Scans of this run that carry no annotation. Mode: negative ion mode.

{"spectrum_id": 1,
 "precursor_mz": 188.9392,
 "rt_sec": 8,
 "mz": [126.9008, 126.9055],
 "intensity": [71, 100]}

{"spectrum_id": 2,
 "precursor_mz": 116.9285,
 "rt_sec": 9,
 "mz": [116.9282],
 "intensity": [100]}

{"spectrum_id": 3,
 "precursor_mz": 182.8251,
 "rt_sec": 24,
 "mz": [101.9240, 182.8254],
 "intensity": [50, 100]}

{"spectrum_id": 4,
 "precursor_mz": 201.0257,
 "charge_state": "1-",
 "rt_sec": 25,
 "mz": [113.0463, 157.0358],
 "intensity": [27, 100]}

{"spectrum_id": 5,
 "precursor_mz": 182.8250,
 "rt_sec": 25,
 "mz": [182.8257],
 "intensity": [100]}

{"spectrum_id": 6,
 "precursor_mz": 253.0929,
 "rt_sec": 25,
 "mz": [252.7358],
 "intensity": [100]}

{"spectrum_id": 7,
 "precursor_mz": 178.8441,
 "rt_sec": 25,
 "mz": [178.8455],
 "intensity": [100]}

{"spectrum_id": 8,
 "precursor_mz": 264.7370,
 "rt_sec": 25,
 "mz": [182.8239, 264.7364],
 "intensity": [67, 100]}

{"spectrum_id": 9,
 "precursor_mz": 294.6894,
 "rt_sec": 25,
 "mz": [294.6887],
 "intensity": [100]}

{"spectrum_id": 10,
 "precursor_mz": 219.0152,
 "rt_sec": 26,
 "mz": [218.7892],
 "intensity": [100]}

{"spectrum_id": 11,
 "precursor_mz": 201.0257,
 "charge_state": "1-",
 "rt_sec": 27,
 "mz": [113.0468, 114.0493, 141.0065, 157.0353, 158.0345, 201.0226],
 "intensity": [31, 14, 11, 100, 32, 16]}

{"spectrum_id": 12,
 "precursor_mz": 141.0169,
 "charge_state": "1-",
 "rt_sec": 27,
 "mz": [111.7309],
 "intensity": [100]}

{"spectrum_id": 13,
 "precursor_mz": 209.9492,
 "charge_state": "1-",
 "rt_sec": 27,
 "mz": [126.9063, 127.0007, 149.0453, 163.9561, 209.9490],
 "intensity": [25, 17, 12, 100, 90]}

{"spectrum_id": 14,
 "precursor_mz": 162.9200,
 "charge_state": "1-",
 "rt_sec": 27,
 "mz": [118.9126],
 "intensity": [100]}

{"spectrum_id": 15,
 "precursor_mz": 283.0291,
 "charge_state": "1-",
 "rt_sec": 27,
 "mz": [113.0477, 157.0356, 158.0371, 180.8278, 182.8253, 201.0256, 202.0287, 203.0230],
 "intensity": [5, 26, 6, 40, 36, 100, 17, 3]}

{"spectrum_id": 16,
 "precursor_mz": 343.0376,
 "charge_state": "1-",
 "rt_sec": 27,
 "mz": [126.9039, 157.0373, 158.0368, 160.9223, 174.9924, 180.8261, 182.8245, 184.8225, 199.8603, 200.8807, 201.0259, 201.8596, 202.0262, 203.0233, 240.8336, 242.8329, 262.7384],
 "intensity": [22, 7, 9, 7, 7, 15, 32, 8, 12, 16, 100, 15, 21, 7, 19, 35, 9]}

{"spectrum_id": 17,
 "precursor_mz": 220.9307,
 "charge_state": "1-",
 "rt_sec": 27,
 "mz": [126.9043, 138.8755],
 "intensity": [100, 44]}

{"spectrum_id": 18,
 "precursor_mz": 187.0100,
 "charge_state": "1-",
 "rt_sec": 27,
 "mz": [106.9807, 171.0118],
 "intensity": [100, 88]}

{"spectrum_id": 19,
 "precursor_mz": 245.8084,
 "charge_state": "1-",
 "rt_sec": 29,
 "mz": [126.9058, 162.9205, 163.8962, 245.8078],
 "intensity": [79, 13, 7, 100]}

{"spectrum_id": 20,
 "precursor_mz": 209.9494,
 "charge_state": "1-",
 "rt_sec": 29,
 "mz": [126.9061],
 "intensity": [100]}

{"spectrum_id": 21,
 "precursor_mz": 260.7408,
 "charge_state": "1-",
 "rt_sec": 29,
 "mz": [126.9053, 170.8463, 178.9780, 201.8587, 218.8316, 260.7401],
 "intensity": [100, 31, 4, 5, 60, 19]}

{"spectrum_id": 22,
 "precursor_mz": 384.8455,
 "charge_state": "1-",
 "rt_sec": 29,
 "mz": [136.8770, 141.0130, 160.9221, 174.8415, 180.8273, 182.8258, 184.8222, 218.8321, 220.9304, 228.9486, 240.8299, 240.8361, 241.8310, 242.8336, 243.8115, 244.8317, 245.8100, 245.8302, 247.8076, 249.8009, 280.7166],
 "intensity": [4, 5, 5, 4, 40, 55, 14, 5, 5, 4, 8, 10, 5, 100, 4, 14, 8, 3, 18, 5, 4]}

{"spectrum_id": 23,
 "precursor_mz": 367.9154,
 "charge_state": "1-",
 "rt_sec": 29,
 "mz": [126.9059, 178.9181, 180.8253, 181.9155, 182.8256, 183.8939, 184.8227, 202.0280, 203.0228, 218.7885, 218.8283, 220.8281, 223.9064, 224.9069, 225.9033, 226.8191, 226.8815, 228.8145, 228.8795, 230.8124, 262.7406, 264.7363],
 "intensity": [27, 8, 20, 8, 94, 11, 32, 15, 12, 9, 11, 11, 26, 17, 100, 28, 12, 25, 19, 71, 12, 27]}

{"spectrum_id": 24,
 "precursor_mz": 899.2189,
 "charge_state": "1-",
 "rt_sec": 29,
 "mz": [163.8947, 182.8261, 396.7537, 469.8449, 488.5564, 490.5486, 492.5504, 653.5385],
 "intensity": [38, 100, 39, 33, 42, 71, 56, 33]}

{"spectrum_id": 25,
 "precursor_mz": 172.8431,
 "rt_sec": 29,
 "mz": [127.8990, 128.8936, 172.8431],
 "intensity": [10, 100, 79]}

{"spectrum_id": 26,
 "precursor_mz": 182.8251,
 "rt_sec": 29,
 "mz": [120.9589, 121.0667, 121.7998, 123.0331, 139.0432, 170.0066, 180.8269, 182.8249],
 "intensity": [3, 5, 2, 2, 2, 3, 38, 100]}

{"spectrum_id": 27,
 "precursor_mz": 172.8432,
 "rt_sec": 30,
 "mz": [128.8936, 129.8988, 172.8432],
 "intensity": [100, 4, 67]}

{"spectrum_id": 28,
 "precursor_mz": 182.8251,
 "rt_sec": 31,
 "mz": [124.9905, 182.8248],
 "intensity": [6, 100]}

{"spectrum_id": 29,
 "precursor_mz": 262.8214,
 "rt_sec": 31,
 "mz": [126.9050, 172.8427, 218.8316, 220.8299],
 "intensity": [100, 3, 54, 7]}

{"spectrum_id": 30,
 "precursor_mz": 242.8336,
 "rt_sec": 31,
 "mz": [111.0215, 126.9043, 160.9223, 181.0154, 198.8430],
 "intensity": [52, 100, 51, 44, 55]}

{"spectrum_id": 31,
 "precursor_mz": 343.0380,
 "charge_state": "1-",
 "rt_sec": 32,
 "mz": [126.9052, 157.0349, 158.0387, 170.8450, 172.8426, 182.8252, 201.0255, 202.0284, 203.0216, 217.7702, 218.8329, 240.8361, 241.8324, 242.8342],
 "intensity": [55, 8, 3, 5, 3, 4, 100, 19, 10, 5, 10, 6, 4, 7]}

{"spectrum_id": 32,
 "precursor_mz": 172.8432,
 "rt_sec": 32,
 "mz": [101.0097, 128.8936, 172.8432],
 "intensity": [13, 100, 81]}

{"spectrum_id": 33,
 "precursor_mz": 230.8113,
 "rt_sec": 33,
 "mz": [126.9052, 126.9906, 129.0557, 170.9784, 186.8269, 230.8118],
 "intensity": [100, 4, 3, 5, 3, 31]}

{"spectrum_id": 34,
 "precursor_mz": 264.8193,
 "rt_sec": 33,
 "mz": [126.9051, 220.8296],
 "intensity": [100, 59]}

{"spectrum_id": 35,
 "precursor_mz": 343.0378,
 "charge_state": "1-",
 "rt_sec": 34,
 "mz": [110.9909, 126.9049, 157.0369, 158.0373, 159.0163, 172.8393, 182.8244, 201.0259, 202.0286, 203.0219, 215.7761, 217.7708, 242.8309],
 "intensity": [4, 26, 17, 3, 5, 5, 4, 100, 19, 6, 3, 3, 4]}

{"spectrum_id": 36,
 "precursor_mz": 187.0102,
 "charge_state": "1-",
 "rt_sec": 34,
 "mz": [115.0240, 118.0067, 143.0201, 159.0146],
 "intensity": [28, 22, 100, 53]}

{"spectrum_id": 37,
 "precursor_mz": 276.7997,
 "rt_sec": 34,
 "mz": [126.9053, 276.7997],
 "intensity": [100, 53]}

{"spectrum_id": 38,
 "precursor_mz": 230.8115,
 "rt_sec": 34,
 "mz": [126.9054, 230.8123],
 "intensity": [100, 34]}

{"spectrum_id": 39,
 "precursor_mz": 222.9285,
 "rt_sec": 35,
 "mz": [122.0632, 126.9044, 141.0180],
 "intensity": [19, 100, 33]}

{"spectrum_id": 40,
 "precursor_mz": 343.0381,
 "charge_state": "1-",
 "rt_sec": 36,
 "mz": [126.9052, 157.0361, 180.8270, 182.8273, 184.8268, 201.0258, 202.0264, 203.0241, 215.7710, 217.7695],
 "intensity": [38, 24, 6, 4, 3, 100, 13, 6, 9, 17]}

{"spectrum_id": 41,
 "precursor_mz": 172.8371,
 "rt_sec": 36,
 "mz": [128.8932, 172.8410],
 "intensity": [100, 47]}

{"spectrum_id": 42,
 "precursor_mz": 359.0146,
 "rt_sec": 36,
 "mz": [126.9051, 172.8429, 174.9922, 201.0238, 202.0285, 216.8334, 217.0036, 218.0084],
 "intensity": [19, 27, 14, 48, 13, 13, 100, 15]}

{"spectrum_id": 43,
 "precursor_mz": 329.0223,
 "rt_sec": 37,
 "mz": [126.9045, 143.0197, 187.0097, 200.8172, 201.0249],
 "intensity": [94, 75, 100, 17, 39]}

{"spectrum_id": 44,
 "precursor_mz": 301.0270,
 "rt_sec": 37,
 "mz": [126.9045, 159.0146, 160.0168, 174.8431, 201.0143, 201.0262, 221.8689],
 "intensity": [100, 37, 17, 11, 9, 14, 9]}

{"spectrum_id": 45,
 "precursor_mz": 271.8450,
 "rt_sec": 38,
 "mz": [126.9050, 145.0170, 146.0010],
 "intensity": [100, 12, 6]}

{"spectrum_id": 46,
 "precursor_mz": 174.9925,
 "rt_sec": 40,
 "mz": [130.8883],
 "intensity": [100]}

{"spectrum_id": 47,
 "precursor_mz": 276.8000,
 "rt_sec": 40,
 "mz": [126.9052, 276.7999],
 "intensity": [100, 40]}

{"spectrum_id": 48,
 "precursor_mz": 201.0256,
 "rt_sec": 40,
 "mz": [113.0452, 114.0467, 157.0362, 201.0247],
 "intensity": [54, 21, 100, 17]}

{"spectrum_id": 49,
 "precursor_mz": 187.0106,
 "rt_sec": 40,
 "mz": [115.0252, 122.0675, 126.9051, 141.0045, 143.0194],
 "intensity": [33, 21, 35, 37, 100]}

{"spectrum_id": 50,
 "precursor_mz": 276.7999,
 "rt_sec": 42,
 "mz": [126.9054, 276.7999],
 "intensity": [100, 57]}

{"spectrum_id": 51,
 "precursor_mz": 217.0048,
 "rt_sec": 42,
 "mz": [156.9819, 172.8435, 173.0148, 174.8424, 174.9928],
 "intensity": [11, 100, 11, 16, 34]}

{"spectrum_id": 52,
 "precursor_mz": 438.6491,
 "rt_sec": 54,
 "mz": [126.9052, 311.7447, 313.7412, 438.6496],
 "intensity": [14, 100, 28, 24]}

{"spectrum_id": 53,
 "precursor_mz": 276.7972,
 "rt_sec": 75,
 "mz": [126.9050, 276.7994],
 "intensity": [100, 59]}

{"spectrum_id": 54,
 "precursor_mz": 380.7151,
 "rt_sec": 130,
 "mz": [126.9052, 380.7149],
 "intensity": [100, 12]}

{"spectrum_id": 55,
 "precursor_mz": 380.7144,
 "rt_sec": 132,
 "mz": [126.9050, 380.7114, 380.7179],
 "intensity": [100, 10, 9]}

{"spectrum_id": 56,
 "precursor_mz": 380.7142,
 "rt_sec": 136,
 "mz": [126.9046, 380.7144],
 "intensity": [100, 11]}

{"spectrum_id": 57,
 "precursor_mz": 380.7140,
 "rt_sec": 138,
 "mz": [126.9049, 380.7144],
 "intensity": [100, 15]}

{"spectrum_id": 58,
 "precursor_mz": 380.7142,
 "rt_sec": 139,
 "mz": [126.9053, 380.7139],
 "intensity": [100, 20]}

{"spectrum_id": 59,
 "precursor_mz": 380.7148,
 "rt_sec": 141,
 "mz": [126.9047, 380.7123],
 "intensity": [100, 17]}

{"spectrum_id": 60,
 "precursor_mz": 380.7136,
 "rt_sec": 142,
 "mz": [126.9047, 380.7099],
 "intensity": [100, 7]}

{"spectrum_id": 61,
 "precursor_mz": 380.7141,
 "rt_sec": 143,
 "mz": [126.9050, 380.7147],
 "intensity": [100, 22]}

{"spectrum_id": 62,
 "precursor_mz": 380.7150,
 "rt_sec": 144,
 "mz": [126.9051, 380.7147],
 "intensity": [100, 9]}

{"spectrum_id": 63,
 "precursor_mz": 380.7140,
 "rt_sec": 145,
 "mz": [126.9053, 380.7152],
 "intensity": [100, 16]}

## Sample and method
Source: Asparagopsis taxiformis
Mass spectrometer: Bruker timsTOF
Study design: Seasonal survey of the red alga Asparagopsis taxiformis at Mediterranean sites, linking metabolite profiles to season and seawater temperature. Extracts of gametophytes were separated into crude and vacuum liquid chromatography fractions and profiled by LC-MS/MS.
Preparation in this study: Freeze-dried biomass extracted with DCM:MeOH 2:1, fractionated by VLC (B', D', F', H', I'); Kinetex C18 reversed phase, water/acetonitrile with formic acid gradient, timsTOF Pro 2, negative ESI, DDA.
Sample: time: Fall; material: gametophyte thalli; sampling year: 2021
Data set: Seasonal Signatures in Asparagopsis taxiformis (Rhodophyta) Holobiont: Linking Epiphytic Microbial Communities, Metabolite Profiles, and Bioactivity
